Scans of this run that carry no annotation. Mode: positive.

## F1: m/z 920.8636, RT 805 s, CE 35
133.0860 949
177.1122 999
276.7140 412
357.3378 399
451.6605 438
534.8372 387
638.6559 422
896.4313 391
903.6665 445
920.8735 944

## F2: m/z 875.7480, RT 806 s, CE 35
137.0963 32
165.0914 999
205.1233 38
429.3749 309
447.3855 117
575.5051 63
576.5087 92
578.5249 70
602.5250 67
604.5403 31

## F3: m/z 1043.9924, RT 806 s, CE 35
115.9973 22
116.0022 20
164.9846 11
173.1823 10
393.3693 13
414.2580 11
710.5112 14
874.6897 16
1043.9939 999

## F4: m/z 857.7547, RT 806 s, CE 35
133.0859 175
165.0911 593
175.0756 65
177.1126 65
179.1068 96
429.3718 47
441.3737 188
443.3893 80
591.4406 62
857.7565 999

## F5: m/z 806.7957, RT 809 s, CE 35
89.0598 902
97.1011 546
134.9743 615
286.3470 917
339.3518 795
351.9828 899
388.9521 788
572.6835 999
616.3942 958
690.5167 870

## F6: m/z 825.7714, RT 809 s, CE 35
165.0913 383
224.0731 340
276.8640 361
338.3340 354
396.4301 337
419.3904 999
455.4102 353
551.5049 370
552.5076 587
717.4203 348

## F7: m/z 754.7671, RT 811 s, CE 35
85.1012 41
135.1511 28
181.9420 28
195.8985 27
235.7404 28
363.0523 31
392.1139 33
430.1502 34
509.4940 999
606.6475 31

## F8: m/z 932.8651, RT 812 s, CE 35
392.7442 845
395.9752 777
483.3689 851
559.3102 788
633.5721 776
645.6788 838
787.1383 977
891.8629 999
903.2408 834
925.7642 851

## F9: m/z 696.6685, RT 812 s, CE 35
80.1151 697
133.0860 999
183.1599 719
460.5044 822
597.6394 820

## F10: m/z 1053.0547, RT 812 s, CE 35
133.0861 977
257.7429 674
357.3387 731
397.1822 733
517.5532 647
597.8248 594
649.9248 640
710.1723 611
1019.2465 704
1036.0176 999

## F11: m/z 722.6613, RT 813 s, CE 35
170.0445 11
224.9698 10
427.3790 13
663.4603 11
722.6612 999

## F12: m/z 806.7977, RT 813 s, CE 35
108.9868 287
116.9017 328
204.8205 348
207.1598 407
278.2555 392
400.6831 422
403.4222 443
427.8589 471
458.5245 415
549.5258 999

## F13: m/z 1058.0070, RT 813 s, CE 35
120.8528 22
122.0156 23
126.1096 27
151.0170 34
364.2707 36
601.2317 42
1058.0081 999

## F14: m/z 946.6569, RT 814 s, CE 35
133.0862 928
140.8987 725
178.2177 661
223.9174 824
252.2957 732
304.2180 728
328.0394 838
483.9489 780
769.6099 999
834.7297 945

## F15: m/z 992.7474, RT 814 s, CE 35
163.1098 735
290.1097 933
302.2928 826
352.6523 930
611.2554 913
797.9192 999
898.4560 936

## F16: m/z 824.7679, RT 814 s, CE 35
416.9188 133
480.1384 129
509.4951 160
511.9783 129
523.4722 184
537.5267 155
551.5049 999
565.5167 153
579.5345 240
824.7649 171

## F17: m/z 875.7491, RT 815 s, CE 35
137.0963 19
149.0964 13
163.1121 22
165.0914 999
177.0914 20
179.1073 13
191.1072 23
205.1228 47
429.3741 587
447.3849 68

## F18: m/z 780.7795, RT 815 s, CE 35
309.1329 161
352.3592 171
359.1372 162
489.0875 162
509.4948 528
519.6514 220
521.4948 222
523.5090 486
535.5098 999
644.6006 190

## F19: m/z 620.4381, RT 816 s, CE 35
89.0597 690
133.0861 627
177.1123 258
227.2002 279
233.1908 273
277.2168 471
491.2881 300
603.4120 671
610.9224 219
620.4423 999

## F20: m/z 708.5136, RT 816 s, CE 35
87.0446 430
89.0603 643
133.0866 455
177.1125 325
440.2107 343
496.2740 859
497.2771 625
586.4107 330
609.4008 916
665.4673 999

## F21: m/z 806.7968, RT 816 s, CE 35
132.0641 177
155.0366 188
160.9861 182
196.2506 217
258.2400 222
436.8355 234
549.5255 999
561.5265 517
612.9170 254
695.6462 263

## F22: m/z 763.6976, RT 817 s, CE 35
109.1011 29
167.2136 24
168.8116 31
194.7712 27
403.4843 29
479.3893 196
626.9330 33
637.1409 28
745.6872 670
763.6971 999

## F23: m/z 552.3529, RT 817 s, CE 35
89.0597 999
133.0858 748
177.1125 432
235.9252 330
281.8967 346
283.1750 436
355.6668 339
461.1355 316
508.2902 334
535.4581 590

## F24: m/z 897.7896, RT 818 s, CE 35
193.9134 319
232.1851 326
256.8150 341
266.2851 462
326.0197 423
343.9321 470
469.3664 999
611.1462 385
653.9457 397
719.7047 554

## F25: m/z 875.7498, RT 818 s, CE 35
137.0964 24
149.0965 14
163.1121 26
165.0914 999
177.0914 22
179.1071 17
191.1072 20
205.1229 47
429.3741 514
447.3849 90

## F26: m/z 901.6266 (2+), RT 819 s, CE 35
165.4930 64
173.4533 164
173.4626 999
267.1765 77
289.2493 71
310.4624 60
395.3042 73
435.9055 83
603.5353 347
1372.7096 99

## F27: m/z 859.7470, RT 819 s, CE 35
163.1120 111
165.0912 678
166.0943 240
177.0918 99
429.3742 428
430.3777 999
431.3810 406
442.7758 90
474.8688 97
701.8942 92

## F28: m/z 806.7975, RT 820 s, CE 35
89.0598 368
98.0162 210
116.9586 364
153.9850 354
201.1183 387
450.1712 449
547.5061 490
549.5219 999
556.9890 486
608.4634 489

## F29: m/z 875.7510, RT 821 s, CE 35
137.0964 25
149.0964 14
163.1122 30
165.0914 999
177.0915 22
191.1071 23
205.1228 46
219.1384 13
429.3740 478
447.3848 99

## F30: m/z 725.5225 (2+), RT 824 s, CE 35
133.0860 432
173.4591 999
177.1124 197
221.1389 94
264.4052 79
372.0027 86
471.8755 92
727.0238 90
1082.8002 107
1290.9906 86

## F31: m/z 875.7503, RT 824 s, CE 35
137.0964 26
163.1122 25
165.0914 999
177.0914 14
179.1072 17
191.1071 19
205.1229 39
219.1385 12
429.3741 467
447.3849 128

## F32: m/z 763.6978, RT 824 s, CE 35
254.1297 22
320.7906 23
358.7907 22
389.3013 23
479.3906 237
493.4073 31
535.3107 22
670.8458 25
745.6880 522
763.6980 999

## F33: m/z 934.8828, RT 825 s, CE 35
195.8029 342
283.2647 400
295.7459 414
497.1468 460
618.5579 473
634.5934 504
635.5930 650
845.7882 467
875.1754 476
934.8920 999

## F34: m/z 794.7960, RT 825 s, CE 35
278.9020 54
413.3899 56
438.1605 60
474.3764 75
481.2008 63
485.0307 65
537.5268 153
549.5260 999
609.3926 57
656.2330 63

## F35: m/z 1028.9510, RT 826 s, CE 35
105.0700 511
107.0857 580
109.1012 725
121.1014 999
149.1331 995
159.1171 462
163.1487 587
203.1803 551
601.6383 705
636.2080 492

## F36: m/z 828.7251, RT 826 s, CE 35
92.0822 18
95.0856 26
121.1016 16
369.3531 32
386.3799 999
443.3536 224
448.9050 16
764.8090 17
810.8109 17
828.7239 925

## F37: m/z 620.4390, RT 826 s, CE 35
89.0598 820
121.0650 276
133.0861 444
139.8950 234
157.1523 262
227.2010 489
277.2172 554
429.3577 281
603.4124 732
620.4420 999

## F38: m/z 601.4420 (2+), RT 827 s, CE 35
133.0860 539
147.3410 155
147.3503 235
147.3610 401
147.3706 154
173.4592 999
177.1125 203
416.2580 219
417.2602 212
603.3727 162

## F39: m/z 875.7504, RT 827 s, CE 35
165.0914 999
205.1229 34
428.3661 75
429.3736 403
447.3847 124
575.5048 69
576.5078 160
578.5238 77
602.5231 85
604.5392 52

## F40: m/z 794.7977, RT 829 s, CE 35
95.0858 30
339.2903 34
341.2657 29
344.2222 27
521.4938 56
523.5100 36
537.5235 58
549.5260 999
683.7954 30
766.3421 33

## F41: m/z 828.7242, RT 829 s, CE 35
92.0827 14
95.0856 16
135.1169 15
147.1169 20
161.1329 13
175.1486 12
369.3530 22
386.3799 999
443.3536 216
828.7245 865

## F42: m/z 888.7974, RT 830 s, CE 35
133.0862 421
152.0864 324
194.7889 448
226.9996 437
237.8302 417
273.7335 471
393.1028 506
617.5535 719
729.9059 470
888.7991 999

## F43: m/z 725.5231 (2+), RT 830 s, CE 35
133.0861 999
147.3508 319
147.3609 491
147.3696 209
173.4548 465
173.4644 695
177.1124 434
311.3719 190
718.5157 190
952.0968 199

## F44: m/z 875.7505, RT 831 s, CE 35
137.0964 19
149.0965 17
163.1122 32
165.0914 999
177.0914 32
191.1071 27
205.1228 51
428.3657 22
429.3739 615
447.3846 37

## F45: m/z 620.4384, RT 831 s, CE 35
89.0598 831
121.0650 162
122.9590 166
133.0861 607
233.1911 258
239.1489 243
277.2174 319
570.6986 171
603.4131 191
620.4419 999

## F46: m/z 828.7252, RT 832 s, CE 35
92.0823 21
95.0858 16
135.1169 22
147.1170 17
161.1330 21
369.3538 25
386.3797 999
443.3533 216
811.6937 19
828.7231 957

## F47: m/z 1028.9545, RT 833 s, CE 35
107.0854 599
119.0857 587
121.1014 999
439.7225 596
447.0484 573
523.4169 598
633.9228 631
695.7646 592
996.9506 672
1007.8472 715

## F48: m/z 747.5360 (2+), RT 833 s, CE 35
133.0860 456
173.4566 999
173.4660 390
177.1125 375
221.1389 128
809.4402 129
838.1588 114
850.1495 125
976.7559 126
997.9291 147

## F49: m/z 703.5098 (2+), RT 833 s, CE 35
133.0861 551
173.4584 999
177.1125 192
221.1387 131
516.6865 70
536.2001 72
686.5089 105
709.0926 75
877.7121 68
1282.2225 71

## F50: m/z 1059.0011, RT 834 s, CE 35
109.1016 918
133.0766 621
142.1775 719
149.1324 824
209.2539 843
230.8898 767
231.0723 721
244.7821 999
250.8672 732
374.0745 781

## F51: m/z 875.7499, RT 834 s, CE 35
165.0915 999
205.1229 46
429.3742 532
447.3851 52
575.5048 88
576.5083 174
577.5208 48
578.5241 83
602.5241 99
604.5400 53

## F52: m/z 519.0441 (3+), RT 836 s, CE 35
133.0861 999
147.3449 406
147.3548 648
147.3651 388
147.3753 344
173.4561 994
173.4656 639
177.1126 451
220.8226 249
503.3087 550

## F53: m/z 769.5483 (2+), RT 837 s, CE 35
133.0861 763
173.4540 401
173.4636 999
177.1125 326
221.1385 200
341.3432 122
385.3676 138
767.0900 104
769.5447 152
1256.9204 102

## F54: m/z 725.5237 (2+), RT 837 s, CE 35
133.0861 999
147.3483 191
147.3583 362
165.0912 433
173.4613 840
177.1124 483
429.3735 312
709.6103 191
727.0244 209
727.6227 239

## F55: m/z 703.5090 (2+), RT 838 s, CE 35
131.0704 100
133.0861 999
134.0894 110
173.4616 415
177.1125 367
221.1388 217
341.3430 113
503.3083 92
504.3120 116
686.5153 226

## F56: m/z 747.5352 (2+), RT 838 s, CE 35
133.0861 856
173.4595 999
177.1125 480
199.1260 179
221.1390 254
341.3424 129
385.3704 143
548.3369 126
730.5403 201
739.5245 168

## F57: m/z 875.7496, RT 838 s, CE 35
165.0914 999
205.1229 49
429.3741 558
447.3852 43
575.5042 58
576.5076 123
578.5237 54
601.5190 33
602.5239 58
604.5399 38

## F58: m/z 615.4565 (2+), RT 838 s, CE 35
117.0913 131
133.0861 999
173.4590 880
177.1124 693
221.1389 237
415.2552 342
416.2599 311
598.4633 451
740.4724 134
872.5433 134

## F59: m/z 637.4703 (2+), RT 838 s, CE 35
133.0861 634
173.4628 999
177.1124 329
221.1385 139
304.3713 89
385.3698 97
619.6282 132
626.0897 92
740.4699 114
1106.0260 93

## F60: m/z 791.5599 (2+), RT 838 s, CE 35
133.0861 111
173.4531 129
173.4623 999
311.6576 97
351.5771 93
709.2776 86
963.8084 87
1050.9138 89
1066.4194 98
1476.9176 90

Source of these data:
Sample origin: Homo sapiens
MS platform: Obitrap ID-X Tribrid
Study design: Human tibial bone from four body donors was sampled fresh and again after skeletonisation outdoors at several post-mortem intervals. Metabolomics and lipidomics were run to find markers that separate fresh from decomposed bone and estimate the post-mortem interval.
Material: tibial bone
Method: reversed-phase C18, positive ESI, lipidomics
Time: 219 days post-mortem
Clinical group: deceased body donor
Decomposition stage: Skeletonised
Dataset: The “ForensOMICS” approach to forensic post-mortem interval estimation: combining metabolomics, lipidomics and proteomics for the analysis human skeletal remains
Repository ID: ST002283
